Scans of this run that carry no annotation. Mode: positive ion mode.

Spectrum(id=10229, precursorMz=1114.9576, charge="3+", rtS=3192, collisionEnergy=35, x=[1746.7142, 1913.7179, 1939.4471, 1957.3446, 1977.5696, 1979.5743, 1981.2401, 1982.1620, 1985.4552, 1991.3009], y=[28, 97, 100, 17, 51, 54, 29, 17, 26, 21])

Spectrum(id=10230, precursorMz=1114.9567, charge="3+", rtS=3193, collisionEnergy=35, x=[1863.5568, 1923.4677, 1944.4484, 1949.4901, 1951.5627, 1960.6248, 1969.7521, 1993.5149, 1994.5529, 1997.3024], y=[10, 22, 34, 17, 31, 100, 14, 32, 18, 10])

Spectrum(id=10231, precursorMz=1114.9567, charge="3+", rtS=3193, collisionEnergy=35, x=[1939.0934, 1950.7147, 1980.3068, 1980.9801, 1987.1223, 1987.8362, 1988.9301, 1994.1786, 1997.1160, 1999.2371], y=[12, 10, 10, 25, 18, 10, 14, 100, 5, 48])

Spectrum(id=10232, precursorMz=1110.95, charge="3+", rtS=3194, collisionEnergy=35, x=[1484.9077, 1930.0603, 1956.9182, 1966.8328, 1971.4431, 1977.0461, 1984.7855, 1989.8339, 1997.1788, 1998.4960], y=[14, 10, 14, 9, 9, 14, 13, 25, 100, 47])

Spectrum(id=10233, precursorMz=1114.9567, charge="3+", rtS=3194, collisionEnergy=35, x=[1869.0106, 1887.0529, 1904.2677, 1924.9161, 1952.4908, 1958.9407, 1965.4786, 1974.3440, 1983.9061, 1984.8737], y=[9, 10, 12, 12, 14, 8, 10, 100, 20, 27])

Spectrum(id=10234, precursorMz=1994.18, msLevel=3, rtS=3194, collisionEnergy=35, x=[1922.0215, 1925.2788, 1948.1389, 1949.6501, 1951.9690, 1957.1848, 1973.0994, 1975.7278, 1984.7732, 1991.2581], y=[96, 32, 100, 55, 30, 42, 23, 58, 51, 43])

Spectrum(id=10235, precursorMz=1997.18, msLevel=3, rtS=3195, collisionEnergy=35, x=[1929.8293, 1939.0955, 1947.9480, 1962.6643, 1971.7048, 1981.7771, 1983.9514, 1984.6414, 1989.4675, 1994.6001], y=[18, 59, 63, 69, 100, 17, 31, 45, 15, 15])

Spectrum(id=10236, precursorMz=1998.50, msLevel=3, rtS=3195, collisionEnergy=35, x=[1896.7512, 1904.8569, 1914.4124, 1940.3318, 1950.0339, 1969.5972, 1970.3918, 1976.2031, 1983.4426, 1987.2522], y=[19, 38, 43, 36, 18, 29, 100, 22, 28, 26])

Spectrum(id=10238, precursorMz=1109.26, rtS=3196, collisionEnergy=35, x=[792.3514, 827.2572, 1080.5535], y=[64, 69, 100])

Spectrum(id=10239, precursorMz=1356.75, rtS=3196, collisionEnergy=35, x=[932.3677, 988.3314, 1202.0852, 1220.4390, 1241.8772, 1300.6415, 1311.6353, 1322.0405, 1325.2671, 1339.4962], y=[66, 48, 100, 60, 74, 89, 43, 64, 54, 44])

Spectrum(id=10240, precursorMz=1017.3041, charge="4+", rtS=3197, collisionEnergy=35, x=[1874.5686, 1960.1112, 1966.6375, 1976.2843, 1984.7522, 1990.9274, 1992.6564, 1994.2838, 1998.2556, 1999.4403], y=[30, 42, 51, 33, 100, 79, 33, 39, 52, 45])

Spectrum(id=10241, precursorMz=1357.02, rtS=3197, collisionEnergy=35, x=[871.4849, 1203.1135, 1274.8566, 1276.0964, 1277.3503, 1300.8217, 1314.8420, 1321.2549, 1322.4421, 1341.1451], y=[25, 27, 24, 22, 48, 73, 43, 100, 81, 89])

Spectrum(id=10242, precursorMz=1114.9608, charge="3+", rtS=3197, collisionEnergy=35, x=[1180.3955, 1914.4442, 1920.4738, 1928.9998, 1949.6578, 1970.9086, 1981.1376, 1990.6219, 1994.1515, 1999.1310], y=[22, 28, 41, 21, 22, 25, 69, 100, 29, 24])

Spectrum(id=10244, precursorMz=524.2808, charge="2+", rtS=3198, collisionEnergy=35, x=[245.1891, 392.2973, 457.2593, 458.7119, 463.1202, 585.2481, 591.3590, 656.4146, 803.3298, 916.4116], y=[9, 39, 8, 17, 19, 35, 15, 100, 70, 70])

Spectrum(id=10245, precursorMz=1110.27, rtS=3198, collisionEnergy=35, x=[360.2488, 696.3885, 968.5356, 994.3890, 1032.8077, 1033.8088, 1051.2684, 1071.6008, 1074.7620, 1091.5991], y=[21, 24, 100, 27, 36, 20, 21, 39, 18, 47])

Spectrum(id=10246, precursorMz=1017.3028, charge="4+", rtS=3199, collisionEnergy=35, x=[1002.9380, 1907.2516, 1967.5374, 1982.2975, 1985.4735, 1987.6171, 1988.4763, 1995.4662, 1997.5004, 1998.8629], y=[14, 24, 50, 100, 46, 31, 16, 74, 54, 17])

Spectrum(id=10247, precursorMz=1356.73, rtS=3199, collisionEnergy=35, x=[959.6710, 1032.8119, 1119.8353, 1125.8960, 1255.3733, 1259.5593, 1300.5864, 1314.9150, 1335.0049, 1338.2738], y=[18, 20, 20, 23, 24, 57, 29, 93, 100, 18])

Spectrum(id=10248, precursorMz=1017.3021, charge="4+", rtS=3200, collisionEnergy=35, x=[958.4104, 1941.7966, 1947.5219, 1954.1354, 1974.9573, 1989.8020, 1991.5201, 1992.2507, 1993.9576, 1999.4857], y=[7, 4, 4, 9, 5, 8, 6, 20, 5, 100])

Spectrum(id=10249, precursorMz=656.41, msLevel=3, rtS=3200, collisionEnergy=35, x=[339.3058, 462.1044, 479.2695, 490.0809, 507.1751, 525.4453, 528.2294, 628.3266, 638.2914, 639.4026], y=[14, 20, 74, 20, 100, 19, 17, 20, 71, 41])

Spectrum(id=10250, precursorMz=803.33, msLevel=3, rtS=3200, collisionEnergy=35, x=[479.2935, 609.5397, 626.3364, 654.2235, 672.3690, 709.3689, 727.6341, 775.5206, 785.3870, 786.3702], y=[26, 18, 51, 96, 21, 22, 32, 18, 100, 26])

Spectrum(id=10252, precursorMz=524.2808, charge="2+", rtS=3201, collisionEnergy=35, x=[245.2574, 392.2964, 457.1469, 458.6671, 463.3237, 585.3101, 591.3854, 656.3182, 803.4276, 916.4909], y=[8, 39, 12, 24, 25, 28, 13, 100, 71, 58])

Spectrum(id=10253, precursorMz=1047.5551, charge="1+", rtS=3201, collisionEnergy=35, x=[654.2916, 656.3159, 739.3779, 767.3646, 785.4209, 801.4733, 803.5002, 898.4208, 916.4082, 1029.6001], y=[7, 11, 11, 14, 11, 23, 33, 14, 100, 20])

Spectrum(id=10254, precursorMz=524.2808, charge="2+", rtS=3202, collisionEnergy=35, x=[245.1297, 392.1756, 458.7155, 463.2192, 585.2679, 591.3934, 656.3121, 657.4338, 803.3627, 916.4039], y=[14, 45, 32, 29, 33, 16, 100, 13, 77, 61])

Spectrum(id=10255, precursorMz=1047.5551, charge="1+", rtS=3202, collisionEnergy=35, x=[768.3173, 801.4653, 802.4777, 803.3969, 804.4717, 899.4510, 916.4139, 917.4727, 1029.4705, 1030.5271], y=[15, 27, 25, 36, 25, 17, 89, 100, 15, 21])

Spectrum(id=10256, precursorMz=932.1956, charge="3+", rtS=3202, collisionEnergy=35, x=[822.3963, 850.8760, 893.1635, 898.5628, 1027.0846, 1094.7490, 1151.7853, 1177.6421, 1282.8365, 1999.7961], y=[35, 18, 100, 22, 49, 20, 23, 58, 86, 23])

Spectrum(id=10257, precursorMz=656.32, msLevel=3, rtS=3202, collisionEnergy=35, x=[410.3763, 462.2359, 479.3418, 490.2191, 507.1588, 525.4351, 562.1440, 628.0326, 638.3599, 639.3850], y=[15, 42, 73, 16, 100, 22, 19, 16, 64, 39])

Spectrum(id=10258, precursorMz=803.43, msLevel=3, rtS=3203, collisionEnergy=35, x=[339.3326, 479.3138, 576.1443, 626.3781, 654.2390, 672.6174, 675.4814, 727.5163, 785.4556, 786.4172], y=[17, 21, 26, 85, 100, 17, 14, 17, 100, 38])

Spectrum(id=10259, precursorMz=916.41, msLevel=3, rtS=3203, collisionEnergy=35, x=[626.3846, 670.3280, 688.3431, 722.3630, 739.3945, 767.4147, 785.4151, 801.4288, 898.4910, 899.5422], y=[34, 43, 34, 25, 100, 70, 45, 32, 61, 30])

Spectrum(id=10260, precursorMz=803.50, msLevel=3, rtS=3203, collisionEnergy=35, x=[445.1624, 626.3006, 637.2438, 654.3053, 672.2272, 727.5125, 768.1860, 775.6766, 785.3710, 786.3893], y=[19, 97, 26, 100, 35, 27, 30, 15, 65, 21])

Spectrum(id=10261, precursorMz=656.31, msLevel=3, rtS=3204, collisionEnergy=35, x=[339.1837, 410.2872, 462.3755, 479.2959, 507.2358, 525.3639, 580.3899, 611.3343, 638.2344, 639.3640], y=[21, 13, 14, 47, 100, 24, 27, 19, 69, 29])

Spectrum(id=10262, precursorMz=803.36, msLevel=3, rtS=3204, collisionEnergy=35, x=[339.3467, 462.2200, 479.1917, 626.3481, 654.3159, 672.4555, 727.5544, 768.1873, 785.3461, 786.4576], y=[20, 14, 15, 79, 83, 25, 13, 13, 100, 33])

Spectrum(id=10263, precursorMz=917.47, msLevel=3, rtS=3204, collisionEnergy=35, x=[576.3280, 671.3013, 689.4035, 739.6840, 740.4922, 767.5316, 768.4169, 786.3636, 899.5142, 900.4290], y=[33, 23, 29, 42, 100, 23, 55, 45, 72, 45])

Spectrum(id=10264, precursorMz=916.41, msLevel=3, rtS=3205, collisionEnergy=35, x=[541.3530, 626.3301, 688.4754, 706.4262, 739.4523, 767.3095, 785.5668, 840.6800, 898.4740, 899.4924], y=[23, 28, 15, 14, 100, 37, 26, 13, 59, 13])

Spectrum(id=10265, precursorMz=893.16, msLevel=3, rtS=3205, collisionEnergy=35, x=[625.6158, 751.9080, 785.4577, 786.7622, 822.3439, 838.4517, 849.4578, 850.9142, 855.4914, 882.7869], y=[16, 22, 18, 17, 51, 20, 24, 100, 25, 27])

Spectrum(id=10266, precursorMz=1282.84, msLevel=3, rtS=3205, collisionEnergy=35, x=[867.6334, 918.1779, 967.4497, 979.1344, 1162.0201, 1183.0352, 1209.2170, 1217.1797, 1226.0320, 1230.5928], y=[44, 45, 45, 44, 75, 49, 66, 57, 100, 66])

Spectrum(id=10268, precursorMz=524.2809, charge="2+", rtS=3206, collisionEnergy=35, x=[245.1121, 392.2331, 457.1887, 458.7223, 463.2404, 585.2668, 591.3818, 656.4133, 803.3420, 916.4134], y=[11, 38, 10, 24, 26, 29, 18, 100, 76, 67])

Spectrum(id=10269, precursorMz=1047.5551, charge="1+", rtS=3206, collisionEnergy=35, x=[654.2406, 656.3466, 739.3571, 767.3127, 785.4016, 801.4569, 803.4664, 898.5055, 916.4442, 1029.4941], y=[9, 9, 9, 14, 9, 23, 34, 15, 100, 18])

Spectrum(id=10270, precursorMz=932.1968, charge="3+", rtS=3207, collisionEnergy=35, x=[822.3627, 850.9302, 893.3001, 898.7551, 1027.1196, 1151.7806, 1177.6509, 1282.7679, 1917.3290, 1974.1129], y=[23, 18, 100, 16, 45, 19, 51, 65, 25, 18])

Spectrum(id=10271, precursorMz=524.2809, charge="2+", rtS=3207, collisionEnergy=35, x=[245.2316, 392.2247, 457.1733, 458.6719, 463.1916, 585.2725, 591.3805, 656.3106, 803.3606, 916.4460], y=[11, 42, 11, 22, 26, 34, 14, 100, 82, 64])

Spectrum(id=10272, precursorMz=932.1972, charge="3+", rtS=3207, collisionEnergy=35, x=[822.6053, 850.9277, 855.5836, 893.3398, 898.7071, 1027.2136, 1094.7783, 1151.7429, 1177.8976, 1282.9768], y=[30, 15, 21, 100, 15, 52, 13, 16, 64, 87])

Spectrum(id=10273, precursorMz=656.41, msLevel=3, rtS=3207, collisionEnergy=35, x=[339.3032, 462.3091, 479.2354, 507.2752, 525.2947, 528.4028, 580.4161, 628.2170, 638.2413, 639.4728], y=[16, 35, 69, 100, 29, 24, 27, 17, 67, 62])

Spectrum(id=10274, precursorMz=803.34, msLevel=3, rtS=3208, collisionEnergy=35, x=[576.0967, 593.3831, 626.3173, 637.4323, 654.1796, 727.5914, 758.2772, 768.4410, 775.2689, 785.3836], y=[11, 10, 59, 10, 100, 26, 10, 8, 19, 58])

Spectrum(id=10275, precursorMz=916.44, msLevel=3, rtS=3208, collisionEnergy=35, x=[557.4949, 626.2148, 670.4117, 688.2973, 739.3302, 767.4501, 785.4304, 801.2990, 898.5126, 899.4462], y=[17, 19, 38, 20, 100, 74, 43, 18, 68, 31])

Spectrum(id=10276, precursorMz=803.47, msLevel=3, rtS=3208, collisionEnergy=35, x=[479.3079, 557.3052, 576.3471, 626.3785, 654.3149, 672.4644, 687.9128, 727.3889, 785.3238, 786.2797], y=[16, 26, 21, 73, 100, 23, 21, 23, 86, 29])

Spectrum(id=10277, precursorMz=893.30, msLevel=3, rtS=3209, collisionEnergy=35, x=[615.9186, 625.3511, 766.2291, 796.0294, 817.7091, 822.4489, 849.4583, 850.9529, 855.5414, 882.6172], y=[23, 20, 25, 27, 56, 100, 25, 55, 29, 20])

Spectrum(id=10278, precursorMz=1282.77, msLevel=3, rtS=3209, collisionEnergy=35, x=[751.8881, 799.7028, 1034.9657, 1165.8103, 1184.7335, 1200.1569, 1201.3215, 1211.9861, 1217.4185, 1218.1746], y=[70, 59, 96, 69, 88, 70, 100, 59, 93, 85])

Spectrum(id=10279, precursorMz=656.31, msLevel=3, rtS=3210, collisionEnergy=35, x=[339.2557, 462.2676, 479.2938, 507.1600, 525.2138, 580.4506, 593.2639, 611.1765, 638.3195, 639.4145], y=[22, 35, 74, 100, 20, 25, 15, 14, 62, 46])

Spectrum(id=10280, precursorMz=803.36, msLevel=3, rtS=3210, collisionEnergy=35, x=[557.4088, 626.2661, 654.2740, 656.4749, 671.3871, 672.5566, 727.5619, 775.4062, 785.2921, 786.2186], y=[18, 68, 100, 13, 14, 12, 39, 20, 66, 27])

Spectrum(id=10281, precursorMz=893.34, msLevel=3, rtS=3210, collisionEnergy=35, x=[518.1436, 672.4385, 683.0477, 756.8843, 787.9651, 811.9620, 822.3504, 844.4526, 851.1400, 855.4562], y=[19, 15, 14, 17, 19, 21, 100, 16, 81, 55])

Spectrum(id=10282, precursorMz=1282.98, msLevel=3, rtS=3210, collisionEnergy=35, x=[1024.5417, 1071.6077, 1128.0740, 1177.7100, 1178.3306, 1203.5090, 1209.4773, 1217.1998, 1226.0400, 1264.9047], y=[54, 60, 57, 100, 48, 52, 76, 56, 65, 90])

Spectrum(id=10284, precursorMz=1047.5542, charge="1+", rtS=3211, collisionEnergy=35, x=[654.2807, 656.3851, 739.3728, 767.3278, 785.4153, 801.5469, 803.3593, 898.4287, 916.4448, 1029.5710], y=[7, 9, 9, 15, 11, 23, 37, 12, 100, 20])

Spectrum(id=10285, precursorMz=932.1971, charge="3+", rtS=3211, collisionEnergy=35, x=[822.5051, 855.4650, 893.1985, 898.6450, 1027.1042, 1094.7677, 1151.7040, 1177.6798, 1282.6880, 1334.6935], y=[27, 15, 100, 16, 39, 17, 19, 58, 76, 16])

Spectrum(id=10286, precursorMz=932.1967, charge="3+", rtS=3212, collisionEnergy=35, x=[822.6619, 851.1002, 855.6729, 893.3277, 898.6904, 1027.2837, 1094.7478, 1151.8093, 1177.9238, 1282.9655], y=[28, 21, 20, 100, 17, 54, 20, 21, 79, 85])

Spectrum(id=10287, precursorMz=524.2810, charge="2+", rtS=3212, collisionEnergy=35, x=[392.1934, 458.6635, 463.2304, 585.2687, 591.3053, 656.3018, 803.3577, 804.4416, 916.4036, 917.5356], y=[45, 27, 24, 32, 16, 100, 82, 11, 61, 11])

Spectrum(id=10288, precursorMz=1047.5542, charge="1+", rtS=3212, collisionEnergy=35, x=[767.3044, 801.5043, 802.5261, 803.3589, 804.3895, 899.4675, 916.4423, 917.5120, 1029.5161, 1030.6241], y=[14, 18, 25, 26, 25, 19, 79, 100, 13, 25])

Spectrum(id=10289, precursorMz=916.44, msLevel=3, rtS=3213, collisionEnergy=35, x=[626.1943, 670.5433, 688.4225, 739.2834, 767.3766, 785.4545, 801.4296, 840.6287, 898.4913, 899.5420], y=[20, 19, 27, 100, 81, 24, 13, 15, 42, 16])

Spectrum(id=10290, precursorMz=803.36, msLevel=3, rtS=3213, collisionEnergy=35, x=[575.4251, 609.3852, 626.3382, 654.3602, 672.4299, 673.3869, 758.5389, 767.9186, 785.3666, 786.3318], y=[20, 15, 96, 100, 12, 16, 14, 15, 75, 34])

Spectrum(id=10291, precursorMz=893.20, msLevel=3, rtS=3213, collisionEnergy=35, x=[512.2264, 688.2686, 716.5878, 719.7448, 751.7354, 765.8602, 801.3112, 818.1579, 822.0956, 851.0043], y=[58, 51, 24, 19, 30, 94, 19, 32, 31, 100])

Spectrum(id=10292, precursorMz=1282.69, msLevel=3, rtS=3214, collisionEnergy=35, x=[846.8876, 1077.6499, 1103.3704, 1116.3187, 1177.8130, 1184.7693, 1203.0835, 1205.8159, 1233.6155, 1263.1410], y=[55, 57, 58, 74, 50, 78, 63, 100, 70, 90])

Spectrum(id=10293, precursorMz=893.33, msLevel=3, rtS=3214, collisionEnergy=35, x=[426.3978, 560.3383, 668.2840, 672.5867, 822.6075, 839.1487, 846.2424, 850.9921, 855.7733, 878.2043], y=[20, 24, 26, 29, 98, 23, 46, 50, 100, 49])

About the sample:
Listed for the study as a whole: food metagenome, blank sample
Instrument: LTQ-FT (Thermo Fisher Scientific)
Sample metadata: organism: food metagenome; food: Yogurt
Study: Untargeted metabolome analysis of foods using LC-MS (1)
